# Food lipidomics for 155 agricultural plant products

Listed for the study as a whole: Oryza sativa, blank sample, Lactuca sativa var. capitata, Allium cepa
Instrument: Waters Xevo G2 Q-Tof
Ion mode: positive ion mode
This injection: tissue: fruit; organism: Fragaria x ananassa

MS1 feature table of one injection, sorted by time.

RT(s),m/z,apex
856,149.930,6.3e2
856,117.094,2.9e2
856,128.106,2.2e2
856,279.095,2.4e2
856,144.974,2.4e2
857,171.152,3.5e2
857,129.102,3.3e2
857,197.002,3.2e2
858,146.981,5.5e2
859,171.150,7.6e2
860,169.132,2.4e2
860,171.144,9.5e2
860,144.982,8.6e2
861,128.107,2.4e2
861,197.005,2.3e2
861,170.126,5.5e2
862,190.958,6.7e2
863,149.925,2.5e2
863,182.986,2.7e2
864,171.147,7.6e2
864,146.978,3.4e2
865,149.025,2.8e2
865,155.975,2.5e2
865,188.959,5.5e2
865,169.136,2.5e2
867,171.150,6.0e2
868,118.089,2.5e2
868,197.002,3.6e2
869,149.019,3.5e2
